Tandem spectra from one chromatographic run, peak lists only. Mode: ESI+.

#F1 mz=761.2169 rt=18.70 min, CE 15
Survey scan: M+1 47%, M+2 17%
mz = [147.065, 149.046, 207.032, 209.031, 221.081, 221.087, 222.087, 223.084, 265.019, 266.996, 281.050, 282.050, 283.048, 284.052, 326.965, 327.967, 328.961, 341.015, 341.023, 342.018, 343.013, 344.018, 355.067, 356.074, 357.067, 358.063, 415.030, 417.026, 417.038, 418.034, 430.085, 431.084, 432.089, 505.103, 506.106, 761.214]
int = [245, 165, 360, 122, 117, 133, 142, 104, 114, 146, 999, 571, 768, 182, 227, 132, 103, 255, 88, 302, 413, 115, 122, 101, 175, 86, 102, 90, 143, 91, 117, 162, 106, 136, 88, 175]

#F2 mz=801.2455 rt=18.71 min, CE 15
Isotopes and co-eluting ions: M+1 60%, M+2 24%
mz = [114.894, 135.083, 184.811, 210.151, 239.163, 269.244, 278.201, 295.927, 318.718, 328.962, 329.764, 330.239, 341.013, 360.136, 395.328, 428.734, 441.886, 493.382, 502.980, 504.742, 524.017, 541.721, 543.252, 571.099, 628.848, 667.674, 690.006, 716.041, 721.701, 744.465, 759.368, 768.387, 775.649, 779.319, 794.480, 797.464]
int = [345, 527, 636, 454, 472, 636, 345, 763, 400, 908, 381, 491, 436, 345, 672, 581, 400, 709, 345, 345, 545, 600, 418, 491, 509, 491, 436, 672, 618, 491, 563, 491, 654, 381, 999, 381]

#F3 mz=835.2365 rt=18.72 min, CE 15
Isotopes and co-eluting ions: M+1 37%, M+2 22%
mz = [147.064, 149.045, 149.060, 207.032, 208.033, 221.084, 222.082, 222.089, 223.081, 224.080, 266.997, 268.003, 268.994, 269.003, 281.051, 282.044, 282.051, 283.047, 326.966, 328.963, 341.016, 342.008, 342.019, 343.018, 355.069, 356.068, 357.067, 358.066, 402.986, 415.038, 416.035, 417.032, 418.037, 431.085, 503.105, 537.491]
int = [328, 72, 74, 203, 91, 593, 182, 83, 213, 52, 310, 143, 76, 57, 631, 72, 253, 455, 98, 111, 223, 70, 134, 157, 999, 790, 706, 195, 87, 53, 115, 126, 76, 57, 54, 57]

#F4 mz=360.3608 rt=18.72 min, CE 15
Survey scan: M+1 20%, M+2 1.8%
mz = [119.085, 120.085, 124.109, 129.070, 137.110, 140.062, 144.077, 151.086, 156.084, 171.095, 187.125, 199.144, 221.101, 221.131, 250.893, 255.225, 268.028, 268.299, 268.826, 268.855, 269.301, 269.310, 270.305, 274.242, 277.095, 305.158, 315.926, 319.258, 325.254, 325.995, 328.958, 329.998, 339.360, 345.968, 353.160, 360.362]
int = [27, 29, 36, 41, 26, 31, 27, 26, 40, 45, 48, 40, 23, 25, 25, 55, 78, 524, 34, 23, 112, 45, 36, 40, 37, 23, 42, 33, 51, 31, 127, 36, 53, 33, 29, 999]

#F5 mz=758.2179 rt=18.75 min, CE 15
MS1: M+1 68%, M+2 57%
mz = [147.066, 148.066, 149.045, 207.032, 221.084, 222.084, 265.017, 266.998, 267.995, 281.051, 282.051, 283.048, 324.984, 326.965, 327.967, 328.965, 341.018, 342.015, 342.024, 343.015, 355.068, 356.069, 357.063, 415.034, 416.035, 416.042, 417.041, 429.087, 430.081, 430.093, 431.089, 503.105, 504.105, 505.106, 712.596, 758.218]
int = [238, 40, 77, 197, 277, 52, 26, 126, 22, 999, 239, 106, 71, 169, 40, 25, 510, 70, 42, 110, 222, 38, 21, 149, 57, 28, 22, 160, 44, 45, 34, 113, 82, 38, 21, 144]

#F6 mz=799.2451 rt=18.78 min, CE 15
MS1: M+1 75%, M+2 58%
mz = [115.121, 129.090, 184.071, 189.128, 210.142, 227.198, 275.175, 281.693, 283.269, 292.238, 339.285, 355.221, 355.679, 356.061, 414.248, 428.356, 497.404, 501.350, 534.338, 536.056, 551.504, 560.482, 576.716, 591.531, 608.550, 642.911, 669.431, 694.085, 741.296, 748.878, 751.121, 763.555, 772.632, 783.198, 783.634, 797.492]
int = [360, 306, 653, 546, 466, 466, 599, 346, 773, 280, 320, 799, 999, 480, 400, 306, 266, 493, 480, 346, 306, 333, 413, 306, 346, 266, 360, 400, 400, 426, 333, 373, 266, 453, 333, 360]

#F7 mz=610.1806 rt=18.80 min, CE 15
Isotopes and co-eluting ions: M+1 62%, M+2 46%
mz = [147.065, 149.044, 207.032, 208.037, 221.084, 222.080, 222.086, 223.084, 248.987, 250.965, 265.020, 266.999, 267.998, 268.980, 268.993, 269.002, 281.050, 282.052, 283.046, 283.052, 285.009, 326.965, 327.968, 355.069, 356.070, 357.065, 358.069, 384.948, 400.982, 401.978, 401.987, 402.983, 415.033, 416.036, 489.058, 610.178]
int = [204, 66, 54, 32, 456, 40, 117, 62, 45, 69, 35, 844, 300, 60, 72, 53, 580, 208, 37, 41, 42, 130, 43, 999, 481, 276, 45, 44, 292, 38, 37, 70, 59, 52, 32, 80]

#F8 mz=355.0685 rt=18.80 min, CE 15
mz = [148.072, 157.087, 192.981, 222.934, 222.940, 223.931, 223.936, 235.206, 239.082, 243.089, 250.969, 266.855, 266.997, 267.166, 268.005, 268.975, 268.999, 270.975, 272.241, 281.052, 285.005, 293.191, 294.276, 298.210, 322.139, 324.320, 324.987, 325.170, 325.317, 326.965, 327.003, 336.210, 339.187, 340.184, 341.018, 355.064]
int = [46, 81, 60, 77, 113, 69, 66, 157, 51, 59, 536, 49, 999, 54, 111, 141, 108, 89, 51, 84, 60, 54, 87, 49, 49, 46, 260, 65, 51, 195, 97, 51, 141, 100, 187, 65]

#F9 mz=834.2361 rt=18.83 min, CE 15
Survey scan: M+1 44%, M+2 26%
mz = [147.065, 149.046, 149.064, 207.031, 221.084, 222.087, 223.081, 223.086, 266.998, 268.000, 268.995, 281.051, 282.051, 283.050, 326.964, 327.969, 328.964, 341.013, 341.022, 342.018, 343.018, 355.069, 356.069, 357.060, 357.069, 357.076, 358.068, 358.075, 359.068, 400.985, 415.031, 416.032, 417.033, 429.085, 503.102, 834.236]
int = [159, 61, 76, 302, 625, 265, 219, 100, 322, 142, 143, 809, 383, 414, 96, 69, 117, 280, 235, 173, 163, 999, 797, 219, 348, 158, 169, 75, 69, 106, 75, 107, 94, 101, 64, 281]

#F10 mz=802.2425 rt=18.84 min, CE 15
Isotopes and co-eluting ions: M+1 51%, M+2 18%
mz = [223.084, 227.189, 256.237, 277.087, 311.297, 356.948, 382.871, 385.346, 408.102, 444.177, 457.963, 474.807, 504.741, 509.837, 522.425, 525.309, 574.536, 578.138, 588.447, 593.275, 635.207, 645.209, 657.183, 657.676, 707.469, 721.825, 727.378, 742.165, 750.385, 757.130, 773.029, 773.843, 776.663, 787.459, 788.377, 788.596]
int = [360, 288, 297, 288, 270, 288, 288, 252, 324, 297, 261, 486, 594, 270, 315, 252, 270, 333, 999, 450, 279, 306, 252, 279, 261, 324, 324, 450, 279, 306, 315, 270, 344, 252, 648, 270]

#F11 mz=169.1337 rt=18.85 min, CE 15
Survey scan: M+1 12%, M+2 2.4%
mz = [123.055, 132.051, 143.071, 143.085, 153.137, 169.134]
int = [246, 661, 553, 476, 338, 999]

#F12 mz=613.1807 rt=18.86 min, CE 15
mz = [112.897, 147.067, 149.065, 164.924, 209.031, 221.084, 222.084, 223.080, 223.087, 232.855, 250.969, 251.975, 266.999, 267.998, 268.006, 268.991, 269.000, 269.994, 281.054, 282.053, 283.049, 283.266, 284.048, 327.967, 328.962, 355.071, 356.071, 357.067, 358.061, 358.067, 391.778, 400.986, 402.982, 402.991, 417.034, 613.180]
int = [80, 187, 171, 414, 82, 187, 245, 268, 106, 153, 130, 139, 999, 193, 114, 123, 506, 77, 350, 142, 418, 79, 128, 101, 96, 292, 253, 965, 165, 411, 107, 88, 305, 103, 102, 88]

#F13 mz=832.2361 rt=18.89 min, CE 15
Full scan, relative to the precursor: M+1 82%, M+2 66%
mz = [147.066, 149.046, 207.032, 221.085, 222.085, 223.081, 223.086, 225.043, 265.020, 266.999, 267.997, 268.005, 281.051, 282.054, 283.047, 295.100, 326.966, 327.965, 341.018, 342.016, 342.025, 343.018, 355.070, 356.069, 357.063, 357.072, 400.983, 401.983, 415.033, 416.033, 429.090, 430.088, 503.104, 504.101, 505.105, 832.234]
int = [195, 53, 197, 516, 100, 30, 30, 31, 29, 262, 37, 24, 629, 216, 95, 25, 84, 30, 276, 89, 26, 39, 999, 373, 124, 121, 103, 29, 135, 45, 85, 24, 48, 26, 32, 144]

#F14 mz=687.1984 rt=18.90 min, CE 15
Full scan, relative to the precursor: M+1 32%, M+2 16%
mz = [147.065, 148.066, 149.064, 207.033, 208.033, 209.029, 221.085, 222.083, 222.090, 223.082, 224.079, 225.042, 266.999, 268.006, 268.996, 281.049, 282.050, 283.054, 324.986, 326.985, 341.019, 342.017, 343.015, 344.014, 345.013, 355.068, 356.070, 357.064, 357.072, 358.069, 402.977, 429.084, 430.089, 431.086, 432.086, 687.193]
int = [198, 112, 151, 378, 221, 284, 374, 162, 106, 197, 81, 75, 195, 122, 187, 159, 92, 80, 86, 139, 465, 404, 999, 272, 100, 338, 172, 231, 100, 158, 168, 136, 194, 497, 226, 90]

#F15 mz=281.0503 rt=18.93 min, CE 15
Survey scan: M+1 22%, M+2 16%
mz = [104.021, 123.090, 134.069, 137.130, 154.069, 155.086, 163.968, 166.133, 178.963, 185.118, 192.977, 193.009, 196.975, 198.958, 200.070, 207.010, 210.113, 216.188, 222.931, 223.773, 236.961, 239.124, 240.228, 240.944, 248.986, 248.993, 249.996, 250.967, 251.974, 252.943, 252.970, 265.017, 266.990, 266.998, 267.999, 281.048]
int = [138, 174, 144, 126, 132, 300, 126, 144, 456, 168, 138, 126, 138, 138, 132, 138, 138, 162, 156, 222, 174, 132, 192, 150, 687, 232, 138, 973, 294, 222, 132, 246, 248, 999, 270, 148]

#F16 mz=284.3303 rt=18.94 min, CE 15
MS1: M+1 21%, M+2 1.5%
mz = [108.092, 109.066, 118.997, 134.990, 145.089, 146.085, 168.076, 169.104, 172.046, 178.963, 178.969, 180.938, 189.124, 192.067, 192.981, 207.014, 208.001, 222.934, 223.935, 225.939, 226.133, 227.179, 228.163, 234.151, 240.143, 243.011, 250.968, 251.965, 252.944, 253.944, 266.020, 267.000, 268.007, 268.016, 268.232, 284.332]
int = [61, 68, 53, 39, 46, 66, 60, 31, 41, 124, 61, 34, 56, 30, 34, 36, 35, 118, 62, 32, 36, 32, 30, 36, 33, 63, 379, 120, 45, 46, 31, 131, 32, 30, 39, 999]

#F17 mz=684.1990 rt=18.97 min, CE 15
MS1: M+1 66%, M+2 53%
mz = [147.066, 149.044, 207.033, 208.030, 208.038, 209.030, 221.084, 222.082, 222.089, 223.066, 223.083, 225.042, 266.998, 267.998, 268.997, 281.050, 282.049, 283.048, 295.106, 324.980, 324.986, 341.017, 342.018, 343.016, 355.069, 356.067, 356.077, 357.069, 400.982, 402.978, 429.087, 430.088, 431.083, 431.091, 432.085, 684.197]
int = [175, 46, 311, 41, 28, 52, 357, 62, 41, 30, 30, 44, 265, 70, 45, 235, 74, 30, 35, 39, 97, 999, 330, 159, 316, 97, 27, 53, 100, 31, 367, 224, 103, 34, 33, 148]

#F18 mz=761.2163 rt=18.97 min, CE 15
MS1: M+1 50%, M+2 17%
mz = [147.064, 149.063, 207.033, 208.034, 221.084, 222.086, 223.082, 224.084, 265.022, 267.000, 281.050, 282.050, 283.048, 284.047, 284.057, 326.965, 327.965, 328.963, 341.016, 342.008, 342.018, 343.014, 344.014, 355.070, 357.068, 416.037, 417.035, 429.090, 430.082, 430.089, 431.085, 432.085, 505.105, 506.097, 660.437, 761.218]
int = [403, 150, 293, 107, 413, 268, 234, 94, 157, 201, 999, 850, 744, 99, 86, 149, 172, 167, 612, 98, 332, 802, 215, 238, 107, 106, 298, 188, 91, 104, 216, 121, 108, 141, 529, 294]

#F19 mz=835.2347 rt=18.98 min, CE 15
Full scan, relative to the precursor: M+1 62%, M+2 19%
mz = [147.065, 149.061, 207.031, 208.032, 209.031, 221.083, 222.081, 222.088, 223.081, 225.042, 250.966, 266.995, 267.001, 267.999, 268.995, 281.050, 282.051, 283.049, 284.050, 326.966, 328.962, 341.016, 342.012, 343.015, 344.012, 355.069, 356.068, 357.068, 358.063, 416.035, 417.029, 417.042, 429.082, 430.085, 431.087, 835.242]
int = [252, 73, 120, 126, 130, 446, 86, 165, 207, 71, 67, 118, 106, 195, 262, 790, 356, 451, 77, 131, 94, 425, 232, 270, 68, 999, 622, 771, 195, 177, 105, 101, 83, 105, 85, 482]

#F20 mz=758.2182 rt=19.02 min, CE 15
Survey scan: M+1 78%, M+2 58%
mz = [147.065, 148.066, 149.045, 207.032, 208.030, 221.084, 222.085, 225.041, 266.997, 267.004, 281.051, 282.051, 283.051, 284.049, 299.063, 324.987, 326.965, 327.973, 328.961, 341.017, 342.016, 343.015, 355.069, 356.069, 357.068, 415.035, 416.036, 417.031, 429.085, 429.096, 430.081, 430.090, 503.104, 504.103, 505.105, 758.217]
int = [246, 25, 49, 257, 40, 300, 56, 41, 80, 39, 999, 346, 163, 28, 28, 54, 200, 26, 34, 470, 177, 66, 150, 72, 45, 222, 70, 47, 145, 38, 29, 54, 126, 35, 44, 132]

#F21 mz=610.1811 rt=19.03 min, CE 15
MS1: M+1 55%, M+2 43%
mz = [147.066, 148.064, 149.044, 149.063, 207.033, 221.084, 222.084, 223.063, 223.083, 248.988, 250.968, 265.021, 266.998, 267.019, 267.998, 268.996, 281.050, 282.053, 283.045, 284.051, 326.963, 327.968, 328.963, 341.017, 355.069, 356.068, 357.064, 357.071, 384.953, 385.956, 400.975, 400.984, 401.984, 402.982, 415.033, 610.187]
int = [172, 21, 65, 20, 78, 383, 81, 26, 19, 34, 56, 67, 538, 24, 161, 77, 462, 151, 77, 28, 78, 32, 38, 22, 999, 262, 113, 92, 38, 26, 51, 168, 65, 44, 76, 47]

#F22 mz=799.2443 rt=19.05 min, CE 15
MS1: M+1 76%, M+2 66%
mz = [156.936, 163.141, 184.072, 202.121, 206.116, 250.138, 260.764, 261.819, 267.172, 311.295, 327.961, 341.014, 357.070, 376.674, 387.297, 393.245, 396.378, 398.019, 415.134, 425.401, 448.097, 455.093, 472.713, 480.946, 484.408, 497.102, 506.359, 548.642, 575.504, 635.894, 659.508, 660.807, 661.516, 699.351, 765.571, 780.160]
int = [73, 206, 85, 85, 85, 82, 82, 62, 54, 90, 96, 93, 110, 113, 71, 116, 124, 59, 71, 116, 54, 62, 65, 68, 65, 161, 200, 999, 76, 127, 135, 166, 71, 76, 56, 79]

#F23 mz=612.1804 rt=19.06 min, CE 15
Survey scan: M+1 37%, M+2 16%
mz = [147.065, 149.046, 151.043, 207.030, 221.084, 222.085, 223.080, 248.985, 250.973, 266.015, 266.997, 267.995, 268.002, 268.994, 269.995, 281.044, 281.053, 282.054, 283.051, 284.046, 293.902, 327.959, 343.019, 355.069, 356.071, 357.067, 358.070, 359.066, 386.331, 400.984, 401.980, 402.983, 403.980, 416.033, 417.037, 612.180]
int = [359, 97, 76, 120, 533, 340, 139, 106, 97, 127, 684, 264, 115, 270, 226, 130, 380, 296, 180, 83, 77, 74, 75, 701, 835, 999, 235, 140, 100, 157, 231, 394, 75, 97, 131, 138]

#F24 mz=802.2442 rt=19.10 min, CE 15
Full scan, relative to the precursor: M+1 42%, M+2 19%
mz = [131.060, 190.991, 242.810, 286.333, 312.799, 314.161, 382.302, 411.407, 417.660, 418.997, 428.019, 432.844, 436.497, 483.691, 507.924, 512.451, 529.878, 531.648, 537.201, 554.454, 570.677, 585.310, 592.829, 600.642, 613.542, 627.331, 630.165, 642.032, 642.308, 669.448, 678.128, 707.777, 719.589, 753.703, 764.533, 765.890]
int = [622, 489, 724, 479, 999, 714, 500, 795, 540, 540, 520, 560, 754, 500, 764, 520, 500, 612, 642, 489, 581, 581, 479, 785, 479, 489, 500, 510, 489, 571, 530, 500, 612, 520, 510, 835]

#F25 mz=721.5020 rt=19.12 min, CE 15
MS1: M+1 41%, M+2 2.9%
mz = [119.161, 140.105, 142.125, 184.077, 200.178, 222.177, 243.054, 281.046, 283.269, 291.770, 299.261, 325.329, 361.817, 367.224, 388.988, 396.377, 397.188, 399.948, 425.374, 435.083, 439.204, 467.371, 470.080, 509.383, 552.676, 591.262, 608.388, 615.116, 621.258, 628.503, 639.176, 641.483, 666.008, 693.172, 696.443, 705.497]
int = [306, 224, 805, 398, 214, 265, 999, 479, 235, 203, 214, 306, 408, 418, 194, 367, 560, 296, 255, 408, 194, 235, 214, 214, 377, 255, 235, 316, 530, 214, 285, 255, 235, 235, 540, 408]

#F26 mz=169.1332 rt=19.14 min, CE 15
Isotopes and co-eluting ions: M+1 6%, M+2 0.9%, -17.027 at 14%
mz = [136.022, 137.096, 152.109, 153.070, 154.056, 154.080, 169.130, 169.136]
int = [532, 769, 602, 999, 802, 903, 821, 962]

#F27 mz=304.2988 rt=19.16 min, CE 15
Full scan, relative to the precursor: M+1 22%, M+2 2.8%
mz = [129.064, 141.980, 146.096, 148.074, 151.012, 153.950, 162.123, 170.850, 176.076, 176.107, 189.145, 198.091, 212.237, 213.239, 215.256, 218.158, 224.932, 229.058, 230.996, 233.098, 240.948, 242.123, 243.793, 250.001, 250.972, 252.945, 253.151, 262.080, 262.177, 262.839, 263.214, 290.180, 297.778, 299.776, 302.139, 304.298]
int = [49, 38, 39, 85, 53, 36, 38, 54, 39, 50, 45, 47, 716, 279, 35, 51, 36, 45, 41, 37, 35, 44, 38, 39, 44, 140, 36, 55, 145, 42, 43, 37, 45, 37, 43, 999]

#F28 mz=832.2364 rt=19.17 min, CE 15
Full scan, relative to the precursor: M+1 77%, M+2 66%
mz = [147.065, 148.066, 149.045, 197.180, 207.033, 208.036, 221.085, 222.085, 266.999, 267.998, 268.995, 281.051, 282.046, 282.053, 283.049, 284.046, 285.012, 324.990, 326.965, 327.960, 341.017, 342.017, 343.016, 355.069, 356.070, 357.067, 400.983, 415.037, 416.038, 417.036, 429.089, 431.085, 493.906, 503.109, 504.104, 832.239]
int = [237, 25, 75, 29, 145, 28, 536, 65, 330, 44, 33, 667, 37, 163, 88, 23, 29, 31, 117, 23, 241, 73, 34, 999, 307, 128, 102, 92, 51, 39, 43, 29, 63, 38, 43, 198]

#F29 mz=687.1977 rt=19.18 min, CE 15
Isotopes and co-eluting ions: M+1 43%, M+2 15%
mz = [147.065, 148.065, 207.031, 208.029, 209.028, 221.085, 222.083, 223.083, 224.090, 266.995, 267.000, 267.998, 268.997, 281.051, 282.048, 282.056, 283.045, 324.981, 326.983, 341.011, 341.018, 341.025, 342.018, 343.014, 344.011, 345.012, 355.069, 356.070, 357.066, 402.980, 429.083, 430.086, 431.089, 432.083, 433.081, 687.194]
int = [178, 129, 360, 70, 126, 346, 217, 238, 74, 83, 254, 75, 220, 221, 72, 80, 101, 99, 114, 189, 639, 213, 504, 999, 203, 119, 302, 119, 451, 276, 233, 220, 643, 132, 138, 232]

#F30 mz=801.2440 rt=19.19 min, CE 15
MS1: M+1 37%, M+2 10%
mz = [112.894, 124.999, 166.093, 172.133, 174.182, 209.032, 237.799, 253.141, 287.204, 294.228, 311.300, 314.835, 329.347, 341.018, 353.184, 376.678, 438.359, 467.372, 475.006, 476.389, 477.269, 502.404, 511.414, 524.684, 533.461, 566.594, 599.148, 621.463, 628.492, 634.362, 669.497, 733.947, 765.561, 774.591, 781.902, 784.544]
int = [471, 351, 471, 622, 547, 528, 434, 565, 358, 396, 829, 547, 528, 396, 528, 716, 490, 434, 358, 509, 358, 659, 792, 603, 377, 452, 490, 358, 452, 773, 377, 999, 358, 415, 358, 396]

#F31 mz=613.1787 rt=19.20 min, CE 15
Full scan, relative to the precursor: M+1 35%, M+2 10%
mz = [147.066, 148.069, 150.043, 221.082, 222.083, 222.088, 223.083, 239.237, 248.989, 264.838, 266.995, 267.000, 267.998, 268.996, 269.979, 269.999, 281.051, 282.048, 282.057, 283.045, 283.052, 283.061, 284.054, 285.010, 328.959, 328.975, 329.070, 355.066, 355.077, 356.068, 357.063, 358.068, 371.304, 386.954, 402.974, 403.980]
int = [264, 212, 214, 645, 209, 141, 185, 148, 156, 172, 207, 311, 391, 862, 172, 150, 895, 168, 316, 402, 224, 175, 145, 185, 167, 162, 201, 687, 196, 476, 999, 678, 172, 145, 256, 296]

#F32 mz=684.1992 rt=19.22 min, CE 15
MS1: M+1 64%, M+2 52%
mz = [147.065, 149.044, 207.032, 208.030, 208.038, 209.030, 221.085, 222.084, 223.063, 223.080, 225.041, 266.998, 267.997, 268.995, 281.051, 282.051, 283.052, 324.985, 325.987, 326.962, 326.986, 341.017, 342.018, 343.013, 344.017, 355.068, 356.069, 357.066, 400.983, 401.980, 401.988, 402.980, 429.087, 430.088, 431.086, 684.199]
int = [213, 52, 344, 46, 30, 29, 344, 89, 29, 31, 31, 290, 70, 36, 264, 53, 29, 119, 39, 24, 32, 999, 363, 235, 36, 453, 108, 79, 160, 31, 33, 51, 475, 199, 151, 140]

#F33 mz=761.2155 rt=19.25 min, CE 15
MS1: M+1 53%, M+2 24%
mz = [147.066, 148.068, 149.044, 207.031, 221.082, 222.084, 223.080, 266.994, 281.051, 282.048, 282.057, 283.049, 284.047, 284.052, 285.048, 326.968, 326.982, 327.962, 328.964, 341.017, 342.019, 343.012, 343.020, 344.011, 355.068, 356.070, 357.065, 415.035, 416.030, 417.034, 418.028, 430.086, 431.079, 505.097, 761.205, 761.218]
int = [165, 161, 101, 355, 391, 132, 83, 99, 999, 431, 246, 589, 164, 81, 105, 121, 86, 93, 92, 545, 301, 271, 205, 106, 226, 210, 212, 177, 95, 144, 88, 129, 262, 202, 79, 254]

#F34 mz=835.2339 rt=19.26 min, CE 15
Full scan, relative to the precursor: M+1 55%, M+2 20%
mz = [147.066, 148.064, 149.043, 207.030, 208.032, 221.080, 221.087, 222.084, 223.081, 266.998, 267.992, 267.998, 268.994, 281.051, 282.050, 282.056, 283.049, 284.048, 326.964, 328.961, 341.014, 341.021, 342.015, 343.016, 355.069, 356.071, 357.067, 358.066, 400.988, 417.030, 431.084, 431.093, 504.105, 581.110, 745.666, 835.237]
int = [183, 88, 91, 167, 151, 310, 319, 420, 218, 480, 83, 133, 113, 877, 190, 209, 460, 102, 97, 95, 179, 89, 79, 169, 957, 728, 999, 335, 104, 77, 83, 77, 116, 78, 89, 350]

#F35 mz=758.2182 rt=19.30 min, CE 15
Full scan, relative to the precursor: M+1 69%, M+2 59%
mz = [147.066, 148.066, 149.046, 207.032, 208.035, 221.084, 222.084, 222.088, 223.081, 225.044, 265.020, 266.997, 281.051, 282.051, 283.048, 295.101, 324.987, 326.964, 328.962, 341.017, 342.018, 343.016, 355.070, 356.071, 357.065, 359.031, 400.984, 415.035, 416.035, 417.033, 429.087, 430.086, 503.104, 504.107, 505.100, 758.217]
int = [232, 32, 62, 198, 35, 322, 37, 46, 32, 28, 42, 128, 999, 263, 150, 24, 77, 168, 23, 485, 150, 76, 192, 74, 26, 26, 37, 156, 55, 56, 175, 75, 136, 43, 26, 161]

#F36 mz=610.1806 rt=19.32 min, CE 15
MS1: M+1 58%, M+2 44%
mz = [147.066, 148.066, 149.044, 207.032, 221.084, 222.085, 223.081, 265.019, 266.998, 267.996, 268.001, 268.997, 281.049, 281.055, 282.050, 282.055, 283.044, 283.052, 285.005, 285.011, 326.967, 327.961, 355.069, 356.069, 357.062, 357.071, 358.071, 384.951, 400.980, 400.988, 401.984, 402.979, 415.039, 416.037, 489.051, 610.172]
int = [293, 29, 39, 93, 473, 160, 49, 89, 722, 52, 70, 70, 432, 208, 112, 44, 47, 56, 47, 73, 136, 34, 999, 364, 132, 105, 38, 39, 202, 90, 85, 54, 67, 46, 30, 69]

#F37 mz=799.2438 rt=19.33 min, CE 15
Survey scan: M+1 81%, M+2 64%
mz = [112.898, 130.901, 149.023, 155.093, 158.099, 184.070, 205.112, 227.201, 256.238, 294.221, 297.006, 300.912, 355.068, 355.657, 357.064, 429.888, 441.137, 468.574, 472.566, 494.391, 496.600, 508.737, 513.441, 528.061, 552.511, 663.329, 667.846, 671.309, 708.609, 736.141, 738.347, 759.013, 774.665, 780.569, 780.582, 790.408]
int = [987, 792, 487, 573, 378, 256, 341, 256, 512, 463, 317, 329, 670, 305, 451, 573, 317, 305, 329, 305, 280, 329, 366, 658, 292, 439, 341, 268, 597, 524, 463, 634, 999, 450, 330, 524]

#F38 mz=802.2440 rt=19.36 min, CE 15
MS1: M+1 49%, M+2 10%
mz = [139.915, 194.956, 200.813, 211.153, 222.999, 313.728, 328.194, 377.305, 381.062, 418.479, 436.334, 449.531, 450.060, 458.170, 464.900, 484.414, 511.939, 528.360, 544.075, 550.448, 564.700, 580.408, 589.285, 590.897, 592.714, 608.498, 632.690, 666.648, 707.312, 716.475, 723.489, 755.280, 755.768, 763.399, 779.148, 784.724]
int = [477, 645, 716, 999, 451, 557, 592, 460, 592, 539, 433, 663, 637, 469, 645, 504, 424, 716, 442, 601, 725, 442, 742, 690, 955, 513, 530, 424, 460, 451, 504, 539, 601, 690, 433, 442]

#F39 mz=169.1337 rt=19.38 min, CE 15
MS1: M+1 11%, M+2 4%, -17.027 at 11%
mz = [106.946, 107.074, 110.099, 113.070, 119.949, 128.063, 137.096, 151.853, 153.138, 169.134]
int = [583, 683, 538, 488, 846, 488, 944, 683, 619, 999]

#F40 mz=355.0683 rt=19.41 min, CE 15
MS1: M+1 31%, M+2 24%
mz = [129.070, 183.188, 189.113, 201.128, 214.098, 216.146, 222.937, 250.970, 251.969, 252.963, 266.188, 266.999, 267.999, 268.990, 269.000, 273.030, 283.059, 284.138, 285.010, 296.293, 296.910, 297.296, 309.110, 310.273, 311.112, 324.319, 326.967, 326.977, 331.068, 331.199, 339.180, 339.188, 340.192, 341.019, 341.195, 342.023]
int = [80, 77, 59, 66, 90, 63, 80, 423, 251, 73, 118, 999, 663, 120, 202, 80, 104, 108, 205, 75, 90, 240, 63, 104, 111, 150, 274, 71, 77, 111, 153, 148, 157, 212, 164, 90]

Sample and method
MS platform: Waters SYNAPT G2-S
